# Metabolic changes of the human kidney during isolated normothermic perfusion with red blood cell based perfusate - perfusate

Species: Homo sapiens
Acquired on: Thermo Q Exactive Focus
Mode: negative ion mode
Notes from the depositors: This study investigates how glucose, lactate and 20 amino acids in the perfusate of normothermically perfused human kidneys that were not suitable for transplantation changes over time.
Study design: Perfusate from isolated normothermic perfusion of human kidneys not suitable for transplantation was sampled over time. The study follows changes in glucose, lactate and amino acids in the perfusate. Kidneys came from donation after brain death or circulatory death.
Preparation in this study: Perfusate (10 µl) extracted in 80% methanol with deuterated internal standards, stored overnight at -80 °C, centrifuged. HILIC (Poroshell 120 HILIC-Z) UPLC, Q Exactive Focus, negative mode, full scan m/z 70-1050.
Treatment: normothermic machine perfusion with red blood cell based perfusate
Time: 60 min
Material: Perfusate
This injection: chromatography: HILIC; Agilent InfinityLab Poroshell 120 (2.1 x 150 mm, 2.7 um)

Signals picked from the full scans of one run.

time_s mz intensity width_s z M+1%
759 124.040 6.3e4 29 - -
759 466.909 5.5e4 6 - -
759 451.983 4.6e4 2 - -
759 376.875 3.8e4 5 - -
759 478.840 9.3e4 4 - -
759 280.968 7.7e4 14 - -
760 171.139 1.3e5 37 - -
760 253.217 3.1e4 2 - -
760 248.986 2.4e5 31 - -
760 423.927 1.1e5 14 - -
760 248.960 9.7e4 17 - -
760 287.977 7.2e4 10 - -
760 436.927 6.6e4 9 - -
760 302.947 4.6e4 7 - -
760 307.002 3.8e4 3 - -
760 99.033 3.4e4 17 - -
760 183.013 1.9e5 21 - -
760 141.052 1.6e5 13 - -
760 376.907 4.4e4 4 - -
760 118.969 3.9e4 4 - -
761 144.024 1.7e5 18 - -
761 82.003 1.6e5 4 - -
761 417.869 1.2e5 8 - -
761 188.059 7.1e4 12 - -
761 725.930 6.0e4 4 - -
761 229.001 5.7e4 4 - -
761 592.108 4.9e4 5 - -
762 356.918 1.0e5 13 - -
762 342.895 8.5e4 19 - -
762 294.906 3.4e4 2 - -
762 197.011 9.4e4 12 - -
762 624.834 8.4e4 4 - -
762 239.016 6.1e4 4 - -
762 287.077 8.1e4 4 - -
762 223.110 6.8e4 3 - -
762 162.978 6.4e4 8 - -
762 474.045 4.7e4 8 - -
762 364.903 4.0e4 7 - -
763 310.934 1.2e5 14 - -
763 138.013 1.2e5 26 - -
763 157.005 6.3e4 2 - -
763 111.000 6.0e4 5 - -
763 418.892 5.1e4 10 - -
763 430.849 5.0e4 7 - -
763 179.056 4.3e4 3 - -
763 368.910 4.0e4 3 - -
763 324.884 2.2e5 22 - -
763 506.006 1.4e5 22 - -
763 370.077 9.6e4 4 - -
763 217.003 7.2e4 8 - -
763 452.080 6.9e4 11 - -
763 175.005 6.5e4 12 - -
763 408.867 6.2e4 5 - -
763 287.397 4.6e4 6 - -
763 376.906 4.3e4 2 - -
763 164.978 1.4e5 30 - -
763 336.890 6.8e4 9 - -
763 169.011 6.4e4 3 - -
763 294.904 5.3e4 15 - -
763 492.890 4.8e4 4 - -
763 396.910 4.5e4 8 - -
763 681.967 4.1e4 16 - -
764 369.084 1.6e5 37 - -
764 364.877 9.0e4 20 - -
764 138.019 5.9e4 28 - -
764 254.371 5.5e4 3 - -
764 115.004 3.8e4 2 - -
764 129.092 7.4e4 14 - -
764 177.983 6.2e4 13 - -
764 119.001 5.7e4 10 - -
765 76.979 6.4e4 12 - -
765 183.004 4.9e4 3 - -
765 182.988 1.7e5 29 - -
765 140.981 1.5e5 5 - -
765 174.907 5.4e4 12 - -
765 190.955 4.8e4 9 - -
765 451.889 4.6e4 3 - -
765 205.160 4.6e4 1 - -
766 196.865 8.7e4 20 - -
766 134.865 5.0e4 10 - -
766 228.931 1.7e5 20 - -
766 390.063 7.3e4 25 - -
766 131.072 3.7e4 2 - -
766 227.101 3.5e4 4 - -
766 188.939 2.1e5 22 - -
766 452.063 5.5e4 10 - -
766 135.045 5.1e4 2 - -
766 119.061 3.6e4 3 - -
766 280.921 2.6e5 36 - -
766 198.965 1.4e5 25 - -
766 132.868 8.8e4 17 - -
766 254.897 5.1e4 17 - -
766 281.248 4.9e4 13 - -
766 293.175 4.4e4 2 - -
766 288.082 4.3e4 11 - -
766 138.999 3.8e4 4 - -
766 279.065 3.3e4 4 - -
766 75.009 3.1e4 3 - -
767 82.003 1.3e5 5 - -
767 392.042 8.4e4 15 - -
767 176.064 3.5e4 2 - -
767 470.032 3.0e4 2 - -
767 272.921 6.1e4 6 - -
767 248.973 4.0e4 5 - -
767 286.916 4.0e4 2 - -
767 474.046 3.9e4 11 - -
767 314.908 2.1e5 36 - -
767 317.976 4.7e4 4 - -
767 274.887 4.5e4 7 - -
767 486.020 3.4e4 7 - -
768 201.412 5.8e4 8 - -
768 169.011 5.0e4 3 - -
768 254.371 4.6e4 15 - -
768 178.963 4.1e4 21 - -
768 343.820 3.3e4 7 - -
768 174.895 2.7e5 11 - -
768 254.961 4.8e4 18 - -
768 175.020 2.4e5 2 - -
768 179.056 4.9e4 11 - -
768 452.081 3.4e4 3 - -
768 376.906 3.0e4 4 - -
769 315.254 4.7e4 6 - -
769 302.947 3.7e4 3 - -
769 414.087 3.5e4 2 - -
769 222.935 3.2e4 6 - -
769 98.967 6.7e4 28 - -
770 174.893 2.6e5 2 - -
770 141.064 1.1e5 2 - -
770 135.045 4.6e4 9 - -
770 360.988 4.5e4 3 - -
770 178.980 4.5e4 7 - -
770 172.088 3.9e4 2 - -
770 348.000 3.5e4 2 - -
770 159.077 1.1e5 25 - -
771 175.020 2.5e5 7 - -
771 308.060 1.5e5 34 - -
771 140.982 6.5e4 4 - -
771 197.014 5.6e4 7 - -
771 315.254 3.3e4 14 - -
771 305.875 9.9e4 3 - -
771 219.175 6.3e4 11 - -
771 183.004 3.7e4 4 - -
771 293.926 3.5e4 11 - -
771 252.944 3.4e4 3 - -
771 201.122 3.1e4 7 - -
772 256.905 4.2e4 10 - -
772 460.830 3.4e4 6 - -
772 243.134 3.3e4 3 - -
772 296.913 3.2e4 7 - -
772 364.902 3.1e4 5 - -
772 229.119 7.9e4 13 - -
772 141.054 6.2e4 7 - -
772 165.951 5.7e4 15 - -
772 370.060 1.6e5 39 - -
773 161.045 2.5e5 17 - -
773 115.003 4.2e4 9 - -
773 147.049 4.0e4 8 - -
773 197.055 3.8e4 10 - -
773 96.986 3.1e4 4 - -
773 197.012 6.1e4 9 - -
774 140.973 1.9e5 2 - -
774 186.077 9.5e4 13 - -
774 103.003 8.1e4 44 - -
774 132.030 4.6e4 11 - -
774 486.021 3.6e4 3 - -
774 189.040 3.1e4 3 - -
774 157.050 1.2e5 34 - -
774 346.918 3.5e4 2 - -
774 131.035 3.2e4 12 - -
774 134.973 1.4e5 26 - -
774 214.910 4.1e4 16 - -
774 234.894 3.2e4 5 - -
775 174.040 4.1e4 6 - -
775 176.064 7.1e4 11 - -
775 173.045 4.2e4 7 - -
775 307.876 3.4e4 8 - -
775 185.154 4.0e4 15 - -
775 161.108 3.7e4 25 - -
775 143.034 3.5e4 13 - -
775 253.217 3.3e4 24 - -
776 166.022 1.8e5 23 - -
776 239.016 1.1e5 6 - -
776 235.953 6.6e4 5 - -
776 205.071 5.5e4 11 - -
776 221.104 4.6e4 46 - -
776 138.999 3.8e4 4 - -
776 166.957 3.6e4 4 - -
776 135.030 3.5e4 5 - -
776 210.088 3.4e4 18 - -
776 249.986 3.1e4 3 - -
776 289.104 2.6e5 6 1 17
776 247.990 1.9e5 5 - -
776 76.979 4.7e4 5 - -
776 659.986 4.4e4 24 - -
776 159.030 3.8e4 8 - -
776 272.883 3.6e4 9 - -
776 114.056 3.3e4 4 - -
776 348.816 3.2e4 4 - -
776 133.014 2.3e5 13 - -
776 163.024 1.2e5 7 - -
776 191.055 7.5e4 13 - -
776 162.041 7.1e4 8 - -
776 122.033 4.0e4 13 - -
776 113.024 3.4e4 6 - -
776 293.176 3.4e4 3 - -
777 189.077 6.7e4 11 - -
777 128.951 4.4e4 5 - -
777 284.919 4.3e4 11 - -
777 149.108 3.4e4 3 - -
777 294.930 3.2e4 2 - -
777 221.066 3.1e4 7 - -
777 119.070 4.6e4 10 - -
777 178.979 3.4e4 2 - -
777 290.088 3.3e4 4 - -
777 403.831 3.3e4 5 - -
777 85.999 3.0e4 19 - -
777 343.994 4.5e4 10 - -
778 123.902 1.2e5 266 - -
778 158.046 7.4e4 14 - -
778 140.986 7.2e4 32 - -
778 193.023 7.0e4 16 - -
778 199.957 3.6e4 3 - -
778 213.185 3.0e4 2 - -
778 177.040 1.5e5 13 - -
778 123.021 1.1e5 23 - -
778 146.025 4.2e4 8 - -
778 353.010 4.7e4 7 - -
778 125.899 4.4e4 3 - -
778 201.123 3.0e4 2 - -
779 190.035 7.8e4 9 - -
779 316.044 3.9e4 11 - -
779 359.108 3.0e4 3 - -
779 205.035 1.4e5 14 - -
779 94.990 9.6e4 236 - -
779 149.009 7.3e4 9 - -
779 658.774 3.4e4 3 - -
780 115.007 2.6e5 11 - -
780 172.901 7.5e4 111 - -
780 119.000 4.8e4 4 - -
780 270.062 4.3e4 11 - -
780 252.943 3.3e4 4 - -
780 175.020 2.5e5 3 - -
780 156.893 4.7e4 17 - -
780 123.989 4.6e4 54 - -
780 187.097 3.5e4 4 - -
780 188.966 3.5e4 4 - -
781 125.900 4.1e4 6 - -
781 176.935 3.5e4 6 - -
781 111.008 1.1e5 16 - -
781 85.029 6.9e4 32 - -
781 172.088 3.6e4 9 - -
781 209.030 6.8e4 18 - -
782 80.974 2.3e5 118 - -
782 548.866 2.3e5 51 - -
782 344.319 4.4e4 8 - -
782 265.147 4.0e4 9 - -
782 169.086 3.4e4 20 - -
782 158.969 4.9e4 27 - -
782 207.014 3.7e4 19 - -
783 194.410 6.6e4 18 - -
783 145.050 3.5e4 12 - -
783 76.979 3.1e4 3 - -
783 115.007 2.5e5 4 - -
783 175.004 5.6e4 18 - -
783 158.127 3.6e4 36 - -
784 202.035 4.5e4 14 - -
784 76.979 4.0e4 6 - -
784 388.876 7.4e4 35 - -
784 138.935 3.2e4 4 - -
785 141.062 1.3e5 4 - -
785 119.069 5.1e4 16 - -
785 197.012 4.2e4 12 - -
785 189.040 3.0e4 5 - -
785 131.071 4.9e4 80 - -
785 156.893 4.5e4 10 - -
785 125.900 4.3e4 4 - -
785 182.997 3.1e4 5 - -
786 140.973 1.1e5 4 - -
786 76.970 4.8e4 6 - -
786 98.972 3.6e4 9 - -
786 151.061 3.4e4 5 - -
786 175.007 3.9e4 9 - -
787 88.988 2.1e5 18 - -
787 174.892 2.1e5 4 - -
787 391.008 3.5e4 8 - -
787 146.025 3.1e4 3 - -
787 115.007 2.4e5 3 - -
789 178.963 4.0e4 3 - -
789 252.944 3.2e4 4 - -
789 130.060 3.0e4 20 - -
789 605.954 3.5e4 10 - -
789 199.957 3.0e4 5 - -
790 125.900 4.5e4 5 - -
790 84.009 6.5e4 48 - -
790 90.027 4.2e4 6 - -
790 210.088 3.3e4 3 - -
791 76.979 3.8e4 7 - -
792 533.067 5.3e4 7 - -
792 119.070 4.2e4 5 - -
792 308.900 3.8e4 9 - -
792 445.033 4.3e4 10 - -
792 172.088 3.1e4 38 - -
792 174.893 2.6e5 4 - -
792 115.007 2.5e5 19 - -
792 154.965 3.4e4 34 - -
793 125.900 4.4e4 8 - -
793 214.859 3.0e4 15 - -
794 76.970 4.8e4 6 - -
795 175.016 2.4e5 4 - -
795 746.808 3.2e4 12 - -
795 288.082 4.3e4 8 - -
796 185.154 4.3e4 39 - -
796 146.025 3.0e4 16 - -
796 329.030 5.3e4 59 - -
797 467.047 7.4e4 30 - -
797 76.970 5.0e4 2 - -
797 151.061 3.3e4 2 - -
797 141.062 6.5e4 2 - -
798 174.893 2.7e5 5 - -
798 351.923 2.1e5 125 - -
798 76.970 5.3e4 13 - -
798 156.894 4.3e4 13 - -
800 256.939 3.1e4 29 - -
800 406.840 3.1e4 20 - -
800 175.006 5.3e4 5 - -
800 125.900 4.4e4 4 - -
801 92.034 1.7e5 5 - -
802 174.893 2.5e5 2 - -
802 130.060 3.1e4 8 - -
803 352.924 1.9e5 121 - -
803 111.009 6.6e4 17 - -
803 463.044 1.5e5 186 - -
803 191.055 3.1e4 42 - -
805 175.019 2.4e5 2 - -
805 85.029 5.3e4 14 - -
805 76.979 3.7e4 10 - -
805 174.893 2.1e5 2 - -
806 78.958 2.3e5 6 - -
806 88.988 2.3e5 32 - -
806 174.907 5.2e4 22 - -
807 175.018 2.7e5 10 - -
807 119.069 5.5e4 19 - -
808 175.020 2.2e5 2 - -
808 76.979 3.5e4 2 - -
809 174.895 2.6e5 3 - -
809 119.001 4.8e4 3 - -
809 140.972 4.5e4 8 - -
809 125.900 4.3e4 13 - -
809 156.894 4.0e4 19 - -
809 130.060 2.9e4 19 - -
809 115.003 4.1e4 8 - -
810 318.360 3.6e4 9 - -
810 175.018 2.5e5 2 - -
810 464.036 1.5e5 365 - -
810 141.061 4.7e4 15 - -
810 76.979 3.6e4 4 - -
811 176.935 3.2e4 8 - -
811 140.973 4.0e4 3 - -
813 193.911 6.2e4 18 - -
813 78.958 2.7e5 8 - -
813 76.979 3.4e4 6 - -
814 174.893 2.3e5 5 - -
815 140.971 3.9e4 33 - -
816 129.019 2.7e5 378 - -
816 272.924 1.1e5 162 - -
816 125.900 4.5e4 6 - -
817 78.958 2.7e5 5 - -
818 187.051 3.1e4 4 - -
818 174.899 6.2e4 18 - -
819 174.897 1.4e5 4 - -
820 115.007 2.5e5 28 - -
820 76.970 6.1e4 10 - -
820 444.031 2.6e5 335 - -
821 78.958 2.5e5 3 - -
821 125.900 4.5e4 4 - -
821 140.986 5.8e4 14 - -
821 175.019 2.5e5 6 - -
822 96.977 6.2e4 9 - -
823 187.098 3.3e4 6 - -
823 76.979 3.1e4 2 - -
823 78.958 2.7e5 5 - -
824 78.958 1.8e5 2 - -
824 123.021 1.0e5 267 - -
825 76.970 5.6e4 4 - -
825 125.900 4.2e4 4 - -
825 174.906 4.8e4 12 - -
826 78.958 2.6e5 7 - -
827 96.977 6.1e4 3 - -
827 125.900 3.7e4 3 - -
828 140.973 3.5e4 17 - -
828 199.957 3.2e4 57 - -
829 125.900 3.6e4 5 - -
829 332.909 9.8e4 193 - -
831 88.988 2.0e5 15 - -
832 76.970 4.8e4 2 - -
833 174.907 5.2e4 24 - -
834 125.900 4.1e4 12 - -
834 175.005 5.4e4 31 - -
834 85.029 5.2e4 15 - -
835 78.958 2.4e5 11 - -
